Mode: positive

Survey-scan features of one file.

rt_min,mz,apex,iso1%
17.38,102.126,1.2e1,-
17.39,614.546,7.0e1,-
17.39,525.508,4.9e1,-
17.39,726.674,4.3e1,-
17.39,587.536,4.1e1,-
17.39,715.683,3.7e1,-
17.39,699.208,1.7e1,-
17.39,560.506,7.7e1,-
17.39,631.592,7.2e1,-
17.39,615.563,5.3e1,-
17.39,572.507,4.8e1,-
17.39,519.461,2.9e1,-
17.39,492.448,2.9e1,-
17.39,401.937,2.7e1,-
17.40,534.497,7.2e1,-
17.40,631.582,6.3e1,-
17.40,508.478,5.0e1,-
17.40,695.490,3.6e1,-
17.40,685.218,2.3e1,-
17.41,686.639,7.8e1,-
17.41,677.665,7.5e1,-
17.41,764.532,5.8e1,-
17.41,546.490,5.6e1,-
17.41,626.660,4.0e1,-
17.41,687.428,2.5e1,-
17.42,656.600,6.6e1,-
17.42,597.600,4.8e1,-
17.42,569.579,4.8e1,-
17.42,570.593,4.7e1,-
17.42,699.627,4.5e1,-
17.42,545.465,2.8e1,-
17.42,504.453,2.7e1,-
17.42,778.554,1.9e1,-
17.42,798.755,1.7e1,-
17.43,670.631,6.3e1,-
17.43,687.641,5.7e1,-
17.43,702.858,5.4e1,-
17.43,571.478,3.9e1,-
17.43,472.473,1.2e1,-
17.44,702.671,7.7e1,-
17.44,548.508,7.7e1,-
17.44,730.706,5.0e1,-
17.44,532.475,4.5e1,-
17.44,523.502,4.5e1,-
17.44,544.480,4.4e1,-
17.44,533.469,3.1e1,-
17.44,713.637,2.9e1,-
17.44,507.469,2.8e1,-
17.45,716.694,6.4e1,-
17.45,718.703,6.4e1,-
17.45,655.584,5.2e1,-
17.45,482.474,3.6e1,-
17.45,557.578,2.5e1,-
17.45,355.275,2.3e1,-
17.45,628.564,7.1e1,-
17.45,549.507,5.9e1,-
17.45,572.520,5.7e1,-
17.45,494.467,3.8e1,-
17.46,553.549,6.8e1,-
17.46,627.559,6.6e1,-
17.46,643.584,6.5e1,-
17.46,546.496,6.0e1,-
17.46,549.519,5.1e1,-
17.46,685.628,4.3e1,-
17.46,754.706,3.0e1,-
17.47,665.656,7.3e1,-
17.47,629.578,6.2e1,-
17.47,770.841,5.6e1,-
17.47,547.493,5.5e1,-
17.47,724.659,4.4e1,-
17.47,542.561,4.1e1,-
17.47,483.454,2.5e1,-
17.47,503.434,2.2e1,-
17.47,486.497,2.2e1,-
17.47,441.313,2.1e1,-
17.47,270.979,1.5e1,-
17.47,107.966,1.5e1,-
17.48,581.569,7.2e1,-
17.48,526.518,6.2e1,-
17.48,687.648,5.8e1,-
17.48,714.674,5.8e1,-
17.48,583.591,4.6e1,-
17.48,715.666,4.3e1,-
17.48,496.484,4.2e1,53
17.48,613.535,4.2e1,-
17.48,511.495,3.9e1,-
17.48,484.482,3.0e1,-
17.48,513.512,2.8e1,-
17.48,541.422,2.4e1,-
17.48,803.766,1.9e1,-
17.48,462.848,1.6e1,-
17.49,673.630,6.8e1,-
17.49,708.698,6.1e1,-
17.49,732.726,5.4e1,-
17.49,657.598,5.2e1,-
17.49,686.443,5.1e1,-
17.49,506.463,4.5e1,-
17.50,575.510,6.2e1,-
17.50,597.615,4.4e1,-
17.50,740.677,2.9e1,-
17.50,743.487,2.6e1,-
17.50,664.453,2.5e1,-
17.50,684.627,6.9e1,-
17.50,782.693,2.2e1,-
17.51,647.619,7.8e1,-
17.51,670.614,7.4e1,-
17.51,265.961,7.3e1,-
17.51,614.554,7.0e1,-
17.51,526.531,6.9e1,-
17.51,671.613,6.0e1,-
17.51,726.683,4.4e1,-
17.51,535.487,3.9e1,-
17.51,756.716,3.8e1,-
17.51,523.497,3.8e1,-
17.51,717.709,3.3e1,-
17.51,529.427,2.8e1,-
17.51,741.863,2.3e1,-
17.52,649.629,7.7e1,-
17.52,642.589,7.5e1,-
17.52,586.524,6.2e1,-
17.52,561.507,5.7e1,-
17.52,708.518,3.9e1,-
17.52,521.474,3.7e1,-
17.52,571.596,2.1e1,-
17.53,675.645,7.8e1,-
17.53,510.500,5.9e1,-
17.53,553.538,5.7e1,-
17.53,520.477,5.1e1,-
17.53,694.508,3.9e1,-
17.53,511.504,3.4e1,-
17.53,764.721,3.1e1,-
17.53,514.536,3.0e1,-
17.53,542.454,2.3e1,-
17.53,741.696,2.0e1,-
17.53,136.019,1.9e1,-
17.54,690.673,7.8e1,-
17.54,603.553,7.6e1,-
17.54,593.572,7.5e1,-
17.54,617.568,7.0e1,-
17.54,615.560,5.5e1,-
17.54,537.514,5.1e1,-
17.54,498.500,4.8e1,-
17.54,480.449,3.6e1,-
17.54,393.296,2.9e1,-
17.55,645.597,7.6e1,-
17.55,534.491,6.8e1,-
17.55,589.549,6.5e1,-
17.55,712.663,4.5e1,-
17.55,482.467,3.2e1,-
17.55,530.475,2.1e1,-
17.55,784.754,2.1e1,-
17.56,706.692,6.8e1,-
17.56,651.644,6.5e1,-
17.56,673.622,5.5e1,-
17.56,714.682,5.3e1,-
17.56,537.921,3.0e1,-
17.56,543.453,3.0e1,-
17.56,743.677,2.7e1,-
17.56,486.505,2.6e1,-
17.56,504.456,2.4e1,-
17.56,497.486,2.3e1,-
17.56,577.542,7.2e1,-
17.56,655.575,4.7e1,-
17.56,508.482,4.7e1,-
17.56,558.491,4.4e1,-
17.56,673.873,3.6e1,-
17.56,513.406,2.9e1,-
17.56,466.432,2.6e1,-
17.56,694.477,2.5e1,-
17.56,468.450,2.3e1,-
17.57,629.571,6.0e1,-
17.57,641.561,4.5e1,-
17.57,583.482,2.5e1,-
17.57,454.436,2.0e1,-
17.57,765.521,1.3e1,-
17.58,675.651,6.7e1,-
17.58,506.470,3.6e1,-
17.58,819.760,1.9e1,-
17.59,671.613,5.1e1,-
17.59,710.666,4.4e1,-
17.59,243.943,2.6e1,-
17.60,100.111,6.1e1,-
17.60,703.660,3.6e1,-
17.60,447.902,3.3e1,-
17.60,478.428,2.1e1,-
17.61,656.591,7.4e1,-
17.61,579.563,6.1e1,-
17.61,102.127,5.3e1,-
17.61,105.955,3.0e1,-
17.61,341.268,2.1e1,-
17.61,672.624,6.8e1,-
17.61,469.922,5.5e1,-
17.61,938.764,5.1e1,38
17.61,730.707,4.0e1,-
17.61,707.693,3.9e1,-
17.61,1450.731,1.7e1,-
17.62,744.724,4.5e1,-
17.62,760.790,3.3e1,-
17.62,1013.820,2.7e1,-
17.63,721.599,6.4e1,-
